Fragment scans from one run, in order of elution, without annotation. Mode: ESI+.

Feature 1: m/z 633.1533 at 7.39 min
mass_to_charge <- c(182.128, 224.057, 252.855, 267.027, 285.014, 285.815, 286.022, 287.010, 294.110, 301.055, 356.069, 357.062, 366.893, 373.105, 374.099, 432.100, 536.757, 633.156)
y <- c(3, 8, 4, 4, 4, 4, 4, 4, 4, 6, 8, 4, 4, 5, 9, 4, 4, 100)

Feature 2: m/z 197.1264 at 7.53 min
mass_to_charge <- c(98.052, 124.099, 125.938, 154.059, 169.139, 171.977, 180.102, 195.092, 197.126)
y <- c(10, 8, 7, 7, 15, 4, 6, 4, 100)

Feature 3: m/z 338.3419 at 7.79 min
mass_to_charge <- c(80.941, 81.062, 83.081, 86.055, 95.076, 97.095, 125.091, 128.100, 135.112, 153.124, 178.185, 191.177, 198.178, 212.191, 249.094, 254.243, 321.324, 338.344)
y <- c(13, 15, 14, 8, 25, 41, 15, 23, 25, 8, 8, 11, 10, 8, 10, 16, 19, 100)

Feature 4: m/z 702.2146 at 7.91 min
mass_to_charge <- c(167.052, 223.063, 225.042, 226.044, 227.022, 266.998, 283.029, 285.010, 297.080, 299.062, 300.063, 355.073, 356.075, 359.028, 371.102, 372.103, 429.090, 445.123)
y <- c(18, 73, 100, 40, 18, 30, 24, 55, 29, 89, 26, 55, 17, 30, 83, 32, 44, 21)

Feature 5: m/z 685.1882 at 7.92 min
mass_to_charge <- c(149.042, 167.053, 223.063, 225.040, 239.095, 268.978, 285.012, 297.082, 299.061, 300.064, 355.068, 359.027, 360.029, 371.104, 372.104, 429.093, 430.094, 445.118)
y <- c(29, 31, 51, 100, 31, 30, 40, 25, 58, 27, 90, 68, 24, 96, 30, 85, 25, 41)

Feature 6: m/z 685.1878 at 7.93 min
mass_to_charge <- c(149.037, 167.053, 207.033, 223.063, 225.041, 267.001, 268.977, 285.009, 286.011, 299.065, 355.068, 359.032, 360.028, 371.100, 372.106, 429.090, 430.088, 445.116)
y <- c(29, 35, 35, 69, 100, 28, 25, 62, 24, 41, 73, 57, 23, 84, 34, 69, 27, 47)

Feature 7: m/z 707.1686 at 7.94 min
mass_to_charge <- c(167.055, 214.988, 223.064, 225.040, 227.023, 285.008, 285.813, 300.063, 301.060, 355.070, 356.074, 372.098, 373.096, 430.097, 445.118, 446.108, 447.119, 707.170)
y <- c(2, 3, 3, 8, 2, 2, 2, 3, 3, 3, 3, 3, 7, 3, 3, 2, 4, 100)

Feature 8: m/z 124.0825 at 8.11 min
mass_to_charge <- c(83.055, 124.082)
y <- c(22, 100)

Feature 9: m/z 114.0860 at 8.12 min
mass_to_charge <- c(79.045, 98.999, 100.005, 108.006, 114.087)
y <- c(17, 10, 10, 9, 100)

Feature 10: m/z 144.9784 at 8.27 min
mass_to_charge <- c(121.960, 122.965, 126.956, 131.962, 144.976)
y <- c(100, 7, 7, 8, 23)

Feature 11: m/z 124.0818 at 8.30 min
mass_to_charge <- c(83.054, 116.965, 124.082)
y <- c(10, 7, 100)

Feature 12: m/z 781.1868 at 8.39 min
mass_to_charge <- c(167.054, 223.062, 225.042, 226.044, 266.998, 299.063, 300.063, 301.057, 355.070, 356.074, 357.067, 371.091, 372.103, 373.097, 374.095, 430.098, 431.085, 781.188)
y <- c(5, 7, 7, 4, 4, 11, 6, 4, 7, 6, 4, 5, 3, 8, 3, 4, 4, 100)

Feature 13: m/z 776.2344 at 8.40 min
mass_to_charge <- c(167.053, 223.062, 225.042, 266.999, 283.031, 285.008, 297.083, 299.061, 300.062, 355.070, 356.070, 359.029, 371.103, 372.103, 429.092, 430.089, 445.120, 446.122)
y <- c(16, 44, 74, 25, 19, 50, 26, 68, 23, 49, 22, 32, 100, 31, 26, 16, 30, 16)

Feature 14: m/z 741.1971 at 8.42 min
mass_to_charge <- c(149.041, 167.053, 225.045, 239.095, 267.002, 281.050, 283.030, 299.064, 300.062, 344.981, 355.071, 359.029, 360.034, 415.040, 429.091, 430.090, 503.110, 505.104)
y <- c(18, 48, 19, 31, 10, 11, 11, 100, 18, 21, 22, 34, 10, 18, 33, 11, 21, 9)

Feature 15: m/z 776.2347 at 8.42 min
mass_to_charge <- c(223.060, 225.041, 268.977, 283.030, 285.010, 286.008, 287.006, 297.083, 299.062, 300.061, 355.073, 356.068, 359.033, 371.102, 372.105, 373.101, 429.092, 445.121)
y <- c(29, 77, 19, 20, 39, 22, 18, 22, 90, 35, 44, 21, 38, 100, 36, 27, 25, 21)

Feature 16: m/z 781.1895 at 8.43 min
mass_to_charge <- c(167.050, 223.065, 225.043, 225.059, 268.981, 284.813, 286.005, 299.060, 301.059, 355.074, 357.073, 371.100, 372.093, 373.103, 430.092, 446.118, 779.500, 781.189)
y <- c(3, 8, 5, 5, 4, 4, 4, 3, 4, 12, 7, 5, 4, 6, 4, 6, 4, 100)

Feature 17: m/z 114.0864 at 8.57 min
mass_to_charge <- c(79.044, 92.941, 99.001, 108.001, 114.086)
y <- c(13, 5, 16, 8, 100)

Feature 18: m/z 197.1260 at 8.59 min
mass_to_charge <- c(83.040, 86.089, 113.066, 122.078, 124.112, 147.109, 178.086, 197.125)
y <- c(7, 5, 7, 9, 14, 5, 5, 100)

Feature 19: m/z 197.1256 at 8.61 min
mass_to_charge <- c(80.936, 84.038, 90.086, 97.095, 98.053, 100.068, 124.113, 154.070, 169.136, 197.128)
y <- c(6, 7, 10, 7, 10, 18, 9, 4, 14, 100)

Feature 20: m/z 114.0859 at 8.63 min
mass_to_charge <- c(89.996, 102.011, 104.945, 109.006, 114.087)
y <- c(10, 12, 6, 6, 100)

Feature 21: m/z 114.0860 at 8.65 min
mass_to_charge <- c(74.940, 79.046, 96.074, 99.000, 99.996, 114.086)
y <- c(6, 13, 7, 18, 7, 100)

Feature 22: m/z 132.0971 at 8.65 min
mass_to_charge <- c(86.091, 88.990, 97.003, 106.009, 109.013, 111.014, 112.012, 120.021, 132.099)
y <- c(29, 21, 33, 63, 23, 100, 22, 17, 23)

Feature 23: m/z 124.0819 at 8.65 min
mass_to_charge <- c(83.053, 84.034, 124.082)
y <- c(7, 7, 100)

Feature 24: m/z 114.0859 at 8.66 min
mass_to_charge <- c(74.931, 79.045, 89.995, 96.077, 100.001, 108.004, 109.006, 114.087)
y <- c(6, 6, 6, 4, 11, 3, 8, 100)

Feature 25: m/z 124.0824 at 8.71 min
mass_to_charge <- c(83.054, 112.012, 124.083)
y <- c(6, 7, 100)

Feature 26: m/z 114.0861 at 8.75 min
mass_to_charge <- c(74.930, 79.051, 89.993, 114.087)
y <- c(18, 15, 17, 100)

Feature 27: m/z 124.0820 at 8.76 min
mass_to_charge <- c(84.056, 124.082)
y <- c(6, 100)

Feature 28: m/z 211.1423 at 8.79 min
mass_to_charge <- c(81.060, 97.057, 98.057, 114.089, 117.069, 135.114, 139.128, 183.145, 193.128, 211.139)
y <- c(7, 8, 14, 14, 7, 6, 6, 20, 6, 100)

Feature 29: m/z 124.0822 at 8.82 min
mass_to_charge <- c(83.054, 97.939, 107.049, 124.083)
y <- c(11, 4, 3, 100)

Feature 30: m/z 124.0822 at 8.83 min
mass_to_charge <- c(83.053, 106.071, 124.082)
y <- c(8, 3, 100)

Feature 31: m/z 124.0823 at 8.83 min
mass_to_charge <- c(83.057, 95.053, 124.081)
y <- c(4, 3, 100)

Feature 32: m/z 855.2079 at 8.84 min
mass_to_charge <- c(223.060, 225.040, 285.012, 297.086, 299.064, 300.064, 301.059, 355.068, 356.071, 357.062, 360.031, 371.099, 372.104, 373.102, 429.090, 445.122, 446.120, 855.206)
y <- c(6, 20, 12, 10, 17, 12, 6, 17, 11, 7, 9, 19, 14, 12, 7, 11, 8, 100)

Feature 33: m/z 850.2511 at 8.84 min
mass_to_charge <- c(223.062, 225.043, 226.043, 227.018, 265.013, 267.001, 268.979, 281.052, 283.033, 285.010, 287.005, 299.061, 355.070, 356.072, 359.028, 371.101, 429.088, 445.128)
y <- c(54, 88, 28, 21, 24, 26, 26, 20, 32, 81, 19, 90, 86, 41, 43, 100, 27, 41)

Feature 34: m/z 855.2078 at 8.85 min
mass_to_charge <- c(225.045, 285.011, 286.010, 299.061, 300.064, 301.057, 355.071, 356.072, 357.068, 371.101, 372.100, 373.102, 374.103, 429.088, 430.089, 445.122, 447.116, 855.207)
y <- c(8, 9, 6, 15, 6, 6, 12, 11, 12, 27, 18, 12, 5, 6, 7, 9, 7, 100)

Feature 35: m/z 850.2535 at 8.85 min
mass_to_charge <- c(167.053, 223.062, 225.041, 239.094, 266.999, 281.048, 285.009, 286.012, 297.081, 299.063, 300.064, 355.070, 357.067, 359.027, 371.103, 372.104, 429.089, 445.122)
y <- c(34, 57, 72, 23, 27, 21, 66, 21, 20, 100, 42, 77, 21, 48, 98, 66, 32, 50)

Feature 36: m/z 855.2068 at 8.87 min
mass_to_charge <- c(223.064, 225.041, 285.006, 286.006, 297.081, 299.063, 300.064, 355.070, 356.067, 357.065, 371.100, 372.103, 373.099, 429.087, 445.121, 446.127, 447.121, 855.206)
y <- c(8, 8, 8, 6, 8, 11, 7, 16, 10, 7, 23, 13, 15, 5, 7, 7, 5, 100)

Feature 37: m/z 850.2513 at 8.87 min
mass_to_charge <- c(149.041, 167.054, 223.063, 225.043, 266.997, 268.976, 285.009, 299.063, 300.061, 355.070, 356.071, 357.068, 359.027, 371.101, 372.106, 373.094, 445.119, 446.119)
y <- c(22, 23, 36, 67, 26, 23, 60, 93, 22, 90, 41, 24, 56, 100, 34, 21, 60, 22)

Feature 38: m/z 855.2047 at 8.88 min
mass_to_charge <- c(167.050, 223.062, 285.008, 286.008, 297.082, 299.061, 300.060, 301.055, 355.070, 356.072, 357.070, 371.100, 372.102, 373.098, 374.100, 431.087, 447.116, 855.206)
y <- c(9, 8, 12, 6, 5, 12, 14, 6, 19, 12, 7, 26, 15, 14, 5, 8, 13, 100)

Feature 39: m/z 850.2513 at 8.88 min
mass_to_charge <- c(225.044, 227.018, 239.089, 266.994, 281.053, 285.010, 297.081, 299.061, 355.068, 356.067, 359.034, 371.099, 372.100, 373.092, 429.082, 430.091, 445.119, 503.108)
y <- c(58, 17, 18, 25, 20, 31, 24, 65, 86, 24, 24, 100, 37, 25, 29, 26, 65, 22)

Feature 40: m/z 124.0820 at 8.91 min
mass_to_charge <- c(83.053, 106.069, 124.083)
y <- c(10, 5, 100)

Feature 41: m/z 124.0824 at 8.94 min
mass_to_charge <- c(83.051, 106.069, 107.053, 124.083)
y <- c(3, 11, 4, 100)

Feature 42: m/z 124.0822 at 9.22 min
mass_to_charge <- c(83.053, 116.974, 124.083)
y <- c(3, 5, 100)

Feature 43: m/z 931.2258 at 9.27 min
mass_to_charge <- c(167.053, 223.061, 225.047, 285.012, 287.003, 299.064, 301.060, 355.067, 356.074, 358.063, 361.027, 371.102, 372.108, 373.095, 374.096, 430.089, 929.223, 931.229)
y <- c(7, 7, 17, 10, 12, 9, 8, 10, 9, 10, 8, 10, 14, 14, 17, 8, 100, 58)

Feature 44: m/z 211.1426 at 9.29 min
mass_to_charge <- c(81.025, 83.081, 85.057, 86.090, 96.913, 98.051, 126.084, 140.064, 151.937, 155.148, 167.095, 182.077, 183.144, 211.141)
y <- c(7, 6, 4, 18, 5, 7, 8, 4, 4, 6, 4, 8, 15, 100)

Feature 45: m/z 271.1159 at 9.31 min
mass_to_charge <- c(124.980, 149.066, 183.148, 227.151, 233.191, 235.080, 269.273, 271.115)
y <- c(5, 8, 11, 12, 8, 8, 11, 100)

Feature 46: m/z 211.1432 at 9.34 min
mass_to_charge <- c(86.089, 98.053, 114.085, 138.128, 151.147, 154.069, 168.147, 169.103, 211.140)
y <- c(20, 17, 22, 13, 8, 6, 12, 6, 100)

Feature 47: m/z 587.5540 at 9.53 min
mass_to_charge <- c(115.072, 154.983, 173.021, 215.122, 251.078, 262.830, 282.269, 286.176, 316.958, 355.991, 356.895, 397.303, 401.041, 436.917, 538.975, 579.342, 584.880, 587.553)
y <- c(3, 2, 3, 3, 4, 3, 4, 2, 7, 3, 4, 4, 2, 2, 3, 3, 3, 100)

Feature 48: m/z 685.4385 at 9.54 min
mass_to_charge <- c(123.039, 190.895, 333.061, 401.974, 442.257, 481.328, 497.226, 497.250, 607.367, 682.999, 683.379, 683.504, 685.440)
y <- c(1, 1, 1, 1, 2, 1, 1, 1, 1, 1, 1, 1, 100)

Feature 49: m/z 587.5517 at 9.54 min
mass_to_charge <- c(121.057, 254.022, 272.135, 284.267, 288.266, 330.969, 419.009, 447.247, 535.051, 543.369, 570.605, 575.391, 575.438, 576.374, 576.421, 584.521, 585.523, 587.554)
y <- c(2, 2, 1, 2, 2, 2, 1, 2, 2, 2, 2, 2, 2, 2, 3, 2, 2, 100)

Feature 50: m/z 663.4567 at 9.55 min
mass_to_charge <- c(153.066, 251.044, 307.110, 327.081, 328.085, 383.143, 439.205, 440.207, 461.829, 495.269, 496.273, 551.332, 552.329, 590.459, 607.389, 608.400, 661.444, 663.458)
y <- c(9, 24, 11, 70, 8, 39, 100, 14, 8, 54, 37, 19, 10, 10, 43, 27, 10, 49)

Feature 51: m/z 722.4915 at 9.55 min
mass_to_charge <- c(251.047, 327.072, 329.095, 383.144, 439.205, 441.206, 495.268, 496.264, 551.353, 607.391, 608.396, 631.484, 663.458, 664.460, 665.474, 685.437, 686.445, 719.484)
y <- c(9, 18, 6, 11, 19, 5, 39, 9, 7, 14, 8, 4, 36, 24, 7, 100, 35, 6)

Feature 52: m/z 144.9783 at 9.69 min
mass_to_charge <- c(121.961, 123.958, 131.957, 144.979)
y <- c(100, 7, 12, 16)

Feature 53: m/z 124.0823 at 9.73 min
mass_to_charge <- c(83.052, 108.056, 124.081)
y <- c(7, 4, 100)

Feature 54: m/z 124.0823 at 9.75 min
mass_to_charge <- c(83.053, 104.953, 107.051, 107.075, 124.081)
y <- c(3, 2, 3, 2, 100)

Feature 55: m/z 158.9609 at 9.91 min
mass_to_charge <- c(90.971, 99.016, 100.069, 104.947, 108.983)
y <- c(100, 8, 11, 5, 7)

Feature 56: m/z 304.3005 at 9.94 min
mass_to_charge <- c(90.969, 91.048, 93.054, 157.058, 177.011, 178.000, 200.856, 212.236, 218.179, 218.919, 233.900, 236.999, 256.261, 287.201, 302.299, 304.302)
y <- c(8, 33, 5, 3, 7, 5, 7, 27, 4, 5, 5, 6, 5, 4, 6, 100)

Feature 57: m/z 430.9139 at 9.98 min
mass_to_charge <- c(82.938, 90.971, 158.960, 226.951)
y <- c(4, 25, 26, 100)

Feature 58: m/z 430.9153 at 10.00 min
mass_to_charge <- c(90.969, 158.962, 203.053, 226.950, 227.951, 270.138, 294.934, 428.313)
y <- c(53, 68, 4, 100, 5, 5, 4, 4)

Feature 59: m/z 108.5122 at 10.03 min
mass_to_charge <- c(77.989, 85.999, 86.998, 87.998, 95.005, 95.025, 96.003, 97.004, 98.005, 105.008, 106.010)
y <- c(6, 14, 100, 13, 9, 5, 82, 35, 21, 16, 49)

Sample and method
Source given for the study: Homo sapiens
Acquired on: maXis
Preparation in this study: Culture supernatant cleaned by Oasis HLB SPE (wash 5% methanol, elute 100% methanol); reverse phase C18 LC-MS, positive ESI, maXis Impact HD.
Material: culture supernatant
Medium: tryptic soy broth
Strain: Corynebacterium tuscaniense DNF00037
Setting: aerobic
Method: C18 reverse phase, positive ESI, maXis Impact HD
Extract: SPE, 100% methanol elution
Dataset: HMP cultures full set
Tags: bacteria, cultures, gut
Repository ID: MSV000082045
